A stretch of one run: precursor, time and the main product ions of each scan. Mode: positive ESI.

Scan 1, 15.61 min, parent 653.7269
<pre>
271.0925 ... 10
313.1658 ... 36
314.1505 ... 7
329.1691 ... 24
371.2148 ... 100
372.2595 ... 13
</pre>

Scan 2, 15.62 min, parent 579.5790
<pre>
237.1049 ... 9
237.9999 ... 3
239.1532 ... 9
297.1331 ... 46
298.0995 ... 9
461.2613 ... 10
462.3854 ... 6
519.3853 ... 100
520.4070 ... 34
521.3456 ... 12
561.1077 ... 3
</pre>

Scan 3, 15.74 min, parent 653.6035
<pre>
255.0059 ... 4
271.1408 ... 7
313.1551 ... 36
314.2120 ... 6
317.1033 ... 6
329.1954 ... 28
330.1177 ... 5
339.1794 ... 6
371.2088 ... 100
372.2345 ... 14
373.2520 ... 8
375.2136 ... 4
483.2923 ... 10
485.2009 ... 8
498.1453 ... 4
499.2611 ... 3
511.2400 ... 4
525.2557 ... 8
526.3394 ... 4
527.2350 ... 4
528.2980 ... 3
553.2715 ... 7
609.3909 ... 4
615.4039 ... 4
633.3287 ... 8
634.4423 ... 6
636.4657 ... 5
651.4064 ... 10
</pre>

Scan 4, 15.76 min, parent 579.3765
<pre>
239.0271 ... 17
255.0702 ... 15
265.2208 ... 15
282.2463 ... 9
297.1747 ... 60
298.1631 ... 9
302.8805 ... 10
337.3777 ... 12
338.2571 ... 9
461.3746 ... 14
469.1800 ... 10
503.5582 ... 11
517.4764 ... 8
519.3895 ... 100
520.3456 ... 35
521.3802 ... 9
533.3206 ... 9
537.1172 ... 8
555.1146 ... 10
559.3651 ... 16
560.5117 ... 25
561.2109 ... 23
562.3849 ... 24
563.3042 ... 24
569.3123 ... 15
569.8622 ... 14
573.1803 ... 8
577.3033 ... 32
</pre>

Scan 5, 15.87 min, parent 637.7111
<pre>
295.1230 ... 20
297.1116 ... 9
298.2073 ... 3
313.1356 ... 7
355.1855 ... 44
356.1599 ... 7
519.3994 ... 14
520.4626 ... 6
577.3995 ... 100
578.4047 ... 29
579.4644 ... 12
601.4420 ... 3
619.1520 ... 3
</pre>

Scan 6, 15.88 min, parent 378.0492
<pre>
129.0842 ... 14
142.1330 ... 13
143.1018 ... 12
155.1212 ... 15
157.1158 ... 48
159.1163 ... 95
171.0939 ... 99
183.0818 ... 23
185.1198 ... 19
197.0864 ... 32
199.1582 ... 20
211.1866 ... 24
213.1844 ... 12
225.1374 ... 11
227.1354 ... 17
251.1434 ... 38
252.1255 ... 16
253.1166 ... 100
254.1891 ... 11
267.2214 ... 11
269.2042 ... 17
283.2278 ... 22
293.1820 ... 70
294.1696 ... 17
295.2205 ... 42
307.2439 ... 21
309.2147 ... 47
323.1932 ... 15
</pre>

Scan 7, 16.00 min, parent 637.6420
<pre>
237.1452 ... 6
295.2474 ... 10
297.1169 ... 18
298.0580 ... 4
313.0869 ... 5
355.2026 ... 66
356.1518 ... 6
519.4249 ... 26
520.4630 ... 8
521.3857 ... 5
535.3696 ... 3
536.3975 ... 3
553.1550 ... 3
577.3736 ... 100
578.4314 ... 27
578.5917 ... 3
579.3173 ... 10
580.3888 ... 4
618.4047 ... 3
619.4930 ... 3
620.5175 ... 3
</pre>

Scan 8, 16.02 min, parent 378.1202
<pre>
133.0320 ... 12
142.1303 ... 12
151.0347 ... 22
157.0499 ... 36
159.1096 ... 54
171.1244 ... 54
173.1673 ... 9
183.1096 ... 9
195.1100 ... 26
197.0594 ... 15
199.0993 ... 16
213.1625 ... 10
223.1548 ... 19
227.2035 ... 10
249.1110 ... 10
251.1047 ... 39
252.1093 ... 21
253.1473 ... 41
265.1670 ... 13
269.1749 ... 16
271.2701 ... 11
279.1635 ... 11
283.3207 ... 12
293.1490 ... 100
294.1852 ... 17
295.1702 ... 17
307.2341 ... 36
309.2557 ... 17
</pre>

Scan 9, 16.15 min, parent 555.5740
<pre>
237.1289 ... 5
273.0625 ... 7
327.1641 ... 5
371.2291 ... 3
461.3796 ... 22
462.3463 ... 5
519.3927 ... 100
520.3678 ... 24
521.4057 ... 6
</pre>

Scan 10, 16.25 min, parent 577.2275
<pre>
223.0509 ... 3
237.1008 ... 13
253.0647 ... 27
295.1417 ... 47
296.1316 ... 5
325.3272 ... 5
393.1822 ... 4
535.3430 ... 100
536.3575 ... 30
537.3519 ... 7
553.2127 ... 3
559.3088 ... 4
575.3531 ... 49
</pre>

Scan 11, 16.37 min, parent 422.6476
<pre>
134.1227 ... 41
135.0795 ... 5
148.1542 ... 12
149.1303 ... 4
170.0836 ... 4
182.0635 ... 3
194.0555 ... 5
195.0557 ... 8
196.1445 ... 6
238.1590 ... 4
252.2241 ... 4
260.2290 ... 11
274.2285 ... 7
296.2073 ... 15
297.2051 ... 6
322.1793 ... 13
336.2831 ... 100
337.2400 ... 36
338.3571 ... 6
350.1851 ... 7
351.2189 ... 5
377.2608 ... 3
</pre>

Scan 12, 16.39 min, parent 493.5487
<pre>
269.0815 ... 17
381.2499 ... 100
382.2818 ... 19
383.2693 ... 3
</pre>

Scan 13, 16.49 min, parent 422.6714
<pre>
134.1200 ... 67
135.0795 ... 7
148.0592 ... 11
195.0360 ... 4
252.2091 ... 5
274.2281 ... 5
296.2115 ... 13
297.2407 ... 4
322.2348 ... 10
336.2176 ... 100
337.2803 ... 53
338.3004 ... 11
350.2786 ... 14
351.1775 ... 8
</pre>

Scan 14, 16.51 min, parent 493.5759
<pre>
239.0577 ... 10
265.2759 ... 4
269.0617 ... 10
270.3140 ... 8
323.8705 ... 4
339.2506 ... 5
341.2157 ... 5
373.2745 ... 7
381.2552 ... 100
382.2719 ... 20
408.2758 ... 6
410.1123 ... 5
415.3204 ... 4
419.1687 ... 7
436.2414 ... 6
447.2943 ... 6
449.3636 ... 5
457.2510 ... 4
471.2968 ... 14
471.7902 ... 4
472.3113 ... 8
473.2106 ... 5
474.4536 ... 6
475.1414 ... 9
475.3807 ... 10
476.4050 ... 9
482.7289 ... 7
490.3930 ... 7
</pre>

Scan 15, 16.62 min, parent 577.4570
<pre>
295.2082 ... 4
297.3368 ... 3
337.2345 ... 3
393.2324 ... 11
405.2794 ... 6
440.0889 ... 3
519.4980 ... 3
521.1940 ... 3
535.4293 ... 12
536.2841 ... 5
554.1090 ... 4
558.3190 ... 4
558.5320 ... 4
559.2515 ... 9
561.2919 ... 13
575.3575 ... 100
</pre>

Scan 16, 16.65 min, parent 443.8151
<pre>
261.0769 ... 100
262.1186 ... 12
265.2133 ... 13
277.1178 ... 12
283.1395 ... 12
315.1380 ... 20
329.2191 ... 21
337.0334 ... 15
341.1513 ... 12
351.2020 ... 22
364.2091 ... 12
377.7719 ... 16
387.0420 ... 14
387.6800 ... 11
396.7553 ... 12
399.1887 ... 21
401.2970 ... 23
403.1021 ... 15
412.9434 ... 19
414.2847 ... 13
415.2318 ... 19
422.3515 ... 38
424.2726 ... 17
425.2621 ... 32
426.3871 ... 13
426.9135 ... 15
429.0319 ... 14
435.3686 ... 17
</pre>

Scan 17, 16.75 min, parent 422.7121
<pre>
134.1166 ... 17
148.1251 ... 11
162.1017 ... 3
322.2446 ... 8
336.2409 ... 100
337.2630 ... 31
338.2819 ... 6
350.2878 ... 15
351.2927 ... 9
</pre>

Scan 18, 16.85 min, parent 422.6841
<pre>
134.1100 ... 9
148.1660 ... 13
296.2325 ... 3
322.2878 ... 12
323.2695 ... 4
336.2357 ... 100
337.2652 ... 29
350.2856 ... 11
351.2624 ... 9
</pre>

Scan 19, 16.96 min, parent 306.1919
<pre>
164.0817 ... 3
190.0596 ... 13
270.2076 ... 14
286.2015 ... 39
287.1641 ... 16
288.2021 ... 100
289.1694 ... 10
</pre>

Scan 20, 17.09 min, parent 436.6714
<pre>
134.1037 ... 54
135.1461 ... 6
148.1081 ... 14
195.0922 ... 6
296.1125 ... 6
307.2011 ... 4
310.1879 ... 16
312.2449 ... 8
322.1058 ... 5
322.3351 ... 4
329.6781 ... 5
336.2424 ... 44
337.2295 ... 24
338.3324 ... 6
350.2699 ... 100
351.3018 ... 41
352.2618 ... 8
364.2458 ... 7
379.3476 ... 5
388.3992 ... 5
390.9672 ... 6
391.3263 ... 10
392.2147 ... 5
392.4101 ... 3
406.2905 ... 6
408.4398 ... 7
418.4167 ... 23
419.2963 ... 6
</pre>

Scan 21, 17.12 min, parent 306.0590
<pre>
190.1198 ... 14
270.1821 ... 16
286.2097 ... 35
287.1972 ... 6
288.2111 ... 100
289.2093 ... 6
</pre>

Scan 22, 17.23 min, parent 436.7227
<pre>
134.0909 ... 28
135.0666 ... 6
148.0894 ... 10
195.0558 ... 8
293.1798 ... 3
296.1485 ... 4
310.2380 ... 6
322.2749 ... 7
336.2760 ... 44
337.2987 ... 20
338.2325 ... 4
350.2748 ... 100
351.2773 ... 32
352.2122 ... 5
364.2668 ... 8
365.2620 ... 7
378.2734 ... 3
391.2264 ... 7
418.3505 ... 4
</pre>

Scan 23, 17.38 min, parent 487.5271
<pre>
179.0532 ... 3
264.0865 ... 3
265.2204 ... 6
266.2473 ... 3
302.1633 ... 5
305.1187 ... 25
315.0677 ... 7
359.2095 ... 5
361.3574 ... 3
371.2798 ... 3
423.0272 ... 3
429.2137 ... 6
431.2635 ... 5
441.1693 ... 11
442.2373 ... 4
444.4659 ... 9
444.8167 ... 5
445.2552 ... 100
445.9270 ... 7
446.2574 ... 25
447.0880 ... 5
465.3598 ... 5
470.3166 ... 4
471.4006 ... 10
472.1889 ... 4
474.7407 ... 4
475.3188 ... 4
485.3745 ... 4
</pre>

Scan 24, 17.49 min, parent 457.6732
<pre>
184.9510 ... 27
265.2341 ... 45
287.1102 ... 30
294.1506 ... 18
295.1058 ... 25
309.1414 ... 23
311.1349 ... 34
316.1729 ... 28
328.1916 ... 58
328.6920 ... 27
329.2136 ... 100
329.6685 ... 42
330.2263 ... 48
335.2643 ... 21
337.1203 ... 51
339.1231 ... 37
401.2637 ... 27
415.3034 ... 26
421.1472 ... 20
422.3216 ... 18
423.3405 ... 23
428.3335 ... 30
436.2574 ... 33
439.3244 ... 24
448.3164 ... 27
449.3106 ... 62
449.8344 ... 53
450.3450 ... 36
</pre>

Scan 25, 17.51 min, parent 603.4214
<pre>
211.0845 ... 13
227.1844 ... 16
247.2577 ... 23
262.9962 ... 15
265.1923 ... 100
266.2462 ... 18
273.1516 ... 18
319.1163 ... 20
321.3553 ... 14
324.1781 ... 15
395.3273 ... 17
414.3249 ... 23
437.1705 ... 33
527.5365 ... 25
529.4994 ... 15
545.4515 ... 20
548.5059 ... 15
557.5203 ... 13
558.2864 ... 24
561.2425 ... 39
561.5264 ... 13
571.4656 ... 24
571.7444 ... 20
581.5331 ... 14
585.7479 ... 16
586.5162 ... 22
598.8250 ... 13
599.3583 ... 13
</pre>

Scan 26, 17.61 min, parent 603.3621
<pre>
177.1342 ... 23
209.0740 ... 26
265.2542 ... 100
266.2582 ... 47
287.1468 ... 29
301.2404 ... 34
319.3178 ... 30
337.2711 ... 44
431.4905 ... 31
443.2501 ... 31
489.3653 ... 25
489.5721 ... 23
503.2407 ... 26
505.5890 ... 24
517.3307 ... 38
523.3257 ... 23
529.5871 ... 46
545.5549 ... 27
556.8312 ... 23
557.4445 ... 31
561.3019 ... 35
571.7982 ... 41
577.5795 ... 35
583.7819 ... 31
584.5769 ... 29
585.3514 ... 23
585.5912 ... 43
592.7410 ... 31
</pre>

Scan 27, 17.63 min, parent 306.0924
<pre>
164.0753 ... 4
190.0683 ... 12
260.7739 ... 3
270.2124 ... 15
286.2070 ... 36
287.1944 ... 7
288.1960 ... 100
289.2634 ... 6
</pre>

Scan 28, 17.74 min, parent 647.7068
<pre>
235.0100 ... 11
273.1665 ... 3
291.0831 ... 9
292.0661 ... 3
329.1960 ... 11
330.1754 ... 3
347.1902 ... 11
385.1908 ... 34
386.2482 ... 8
403.2069 ... 5
423.2526 ... 4
441.2368 ... 100
442.2460 ... 28
443.3642 ... 3
535.2148 ... 8
536.2335 ... 5
591.3350 ... 39
592.3546 ... 17
593.3345 ... 4
626.0579 ... 3
</pre>

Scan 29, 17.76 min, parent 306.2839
<pre>
190.1281 ... 12
245.0301 ... 4
270.2083 ... 12
286.2191 ... 24
287.2191 ... 5
288.2199 ... 100
289.1763 ... 9
</pre>

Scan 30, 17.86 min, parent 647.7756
<pre>
235.0352 ... 8
236.0445 ... 3
273.0403 ... 4
291.0923 ... 15
311.0892 ... 3
329.1499 ... 16
330.0849 ... 4
347.1342 ... 14
385.1886 ... 39
386.1964 ... 7
403.1864 ... 3
423.1950 ... 6
441.2898 ... 100
442.2644 ... 22
479.2377 ... 4
535.2924 ... 6
536.2427 ... 4
591.3009 ... 42
592.3265 ... 17
601.3882 ... 4
</pre>

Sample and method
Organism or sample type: Fungi
Mass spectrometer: amaZon X
Study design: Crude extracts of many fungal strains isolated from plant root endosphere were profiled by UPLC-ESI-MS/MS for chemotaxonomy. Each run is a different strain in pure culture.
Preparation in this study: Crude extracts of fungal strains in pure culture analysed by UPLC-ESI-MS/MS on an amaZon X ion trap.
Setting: root endosphere isolate
Material: crude extract of pure fungal culture
Method: UPLC-ESI-MS/MS, amaZon X
Title: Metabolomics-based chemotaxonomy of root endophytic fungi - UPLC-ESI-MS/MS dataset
